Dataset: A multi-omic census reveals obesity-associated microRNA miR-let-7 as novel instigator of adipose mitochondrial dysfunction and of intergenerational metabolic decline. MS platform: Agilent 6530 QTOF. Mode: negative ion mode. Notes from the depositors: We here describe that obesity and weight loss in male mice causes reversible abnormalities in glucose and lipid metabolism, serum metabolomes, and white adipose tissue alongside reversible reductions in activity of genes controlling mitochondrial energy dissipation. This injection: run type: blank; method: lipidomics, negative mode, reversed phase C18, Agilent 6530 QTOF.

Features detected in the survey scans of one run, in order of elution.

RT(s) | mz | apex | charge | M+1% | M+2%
552 | 375.180 | 1.1e3 | - | - | -
552 | 465.016 | 1.0e3 | - | - | -
553 | 98.943 | 1.3e3 | - | - | -
553 | 234.981 | 1.2e3 | - | - | -
553 | 423.143 | 1.1e3 | - | - | -
553 | 221.004 | 1.6e3 | - | - | -
554 | 438.972 | 1.5e3 | - | - | -
554 | 181.073 | 1.3e3 | - | - | -
554 | 663.008 | 9.8e2 | - | - | -
554 | 958.969 | 9.8e2 | - | - | -
554 | 203.106 | 9.7e2 | - | - | -
554 | 691.001 | 9.5e2 | - | - | -
554 | 161.050 | 9.3e2 | - | - | -
554 | 340.128 | 1.5e3 | - | - | -
554 | 381.157 | 1.0e3 | - | - | -
554 | 724.691 | 9.4e2 | - | - | -
555 | 225.020 | 1.7e3 | - | - | -
555 | 783.725 | 1.7e3 | - | - | -
555 | 739.702 | 1.2e3 | - | - | -
555 | 146.975 | 1.1e3 | - | - | -
555 | 274.969 | 1.1e3 | - | - | -
555 | 382.138 | 1.0e3 | - | - | -
555 | 325.190 | 9.5e2 | - | - | -
555 | 471.029 | 1.1e3 | - | - | -
555 | 311.171 | 1.1e3 | - | - | -
555 | 785.702 | 9.3e2 | 1 | 74 | -
555 | 377.094 | 9.1e2 | - | - | -
555 | 720.687 | 1.4e3 | - | - | -
555 | 758.678 | 1.3e3 | - | - | -
555 | 396.986 | 1.2e3 | - | - | -
555 | 212.106 | 1.2e3 | - | - | -
555 | 192.964 | 1.1e3 | - | - | -
555 | 622.012 | 1.0e3 | - | - | -
556 | 481.171 | 1.1e3 | - | - | -
556 | 529.027 | 1.0e3 | - | - | -
556 | 303.007 | 1.0e3 | - | - | -
556 | 643.221 | 9.7e2 | - | - | -
556 | 723.704 | 1.1e3 | - | - | -
556 | 130.950 | 1.1e3 | - | - | -
556 | 745.009 | 1.1e3 | - | - | -
